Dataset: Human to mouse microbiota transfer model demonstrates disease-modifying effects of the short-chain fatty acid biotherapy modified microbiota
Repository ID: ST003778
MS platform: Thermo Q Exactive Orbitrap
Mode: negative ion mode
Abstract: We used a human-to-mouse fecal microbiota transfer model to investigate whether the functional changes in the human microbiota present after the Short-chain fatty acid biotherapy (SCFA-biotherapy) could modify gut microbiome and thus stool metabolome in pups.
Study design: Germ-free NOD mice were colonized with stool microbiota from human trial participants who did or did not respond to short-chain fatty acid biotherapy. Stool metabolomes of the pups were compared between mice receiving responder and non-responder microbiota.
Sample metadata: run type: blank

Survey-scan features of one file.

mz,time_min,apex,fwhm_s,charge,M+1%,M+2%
157.1054,3.89,4.3e4,11,-,-,-
155.1076,3.91,1.6e5,10,-,-,-
135.9709,3.91,4.9e4,45,-,-,-
125.0970,3.91,4.8e4,33,-,-,-
462.8679,3.91,4.1e4,14,-,-,-
335.2227,3.92,9.7e4,33,-,-,-
153.0920,3.94,6.1e4,28,-,-,-
260.9286,3.94,4.1e4,86,-,-,-
483.9468,3.94,4.0e4,14,-,-,-
337.2050,3.94,3.6e4,8,-,-,-
288.8967,3.95,4.4e4,70,-,-,-
272.1867,3.98,5.4e4,11,-,-,-
201.1132,3.98,4.9e4,11,-,-,-
375.8684,3.98,4.0e4,5,-,-,-
206.9112,4.00,3.6e4,23,-,-,-
311.8918,4.00,3.6e4,17,-,-,-
227.1288,4.02,4.5e4,45,-,-,-
333.2063,4.02,4.0e4,15,-,-,-
167.0371,4.02,3.7e4,17,-,-,-
256.1918,4.02,3.6e4,14,-,-,-
91.0300,4.05,1.3e5,10,-,-,-
173.1182,4.05,7.0e4,12,-,-,-
175.0622,4.05,4.9e4,10,-,-,-
114.0195,4.05,4.0e4,10,-,-,-
127.0512,4.05,3.8e4,107,-,-,-
402.8722,4.05,3.6e4,17,-,-,-
397.8601,4.06,3.9e4,5,-,-,-
141.0920,4.08,6.4e4,24,-,-,-
761.4748,4.11,5.5e4,59,-,-,-
199.1340,4.13,8.2e4,85,-,-,-
295.1817,4.16,3.8e4,20,-,-,-
167.1076,4.16,3.7e4,66,-,-,-
264.1596,4.19,1.7e5,38,1,19,-
239.0679,4.19,1.3e5,42,-,-,-
222.0770,4.20,3.6e4,64,-,-,-
179.0713,4.25,3.7e4,9,-,-,-
305.2486,4.27,4.2e4,23,-,-,-
198.9542,4.35,6.3e4,65,-,-,-
206.1631,4.35,3.8e4,70,-,-,-
225.1851,4.36,3.7e4,25,-,-,-
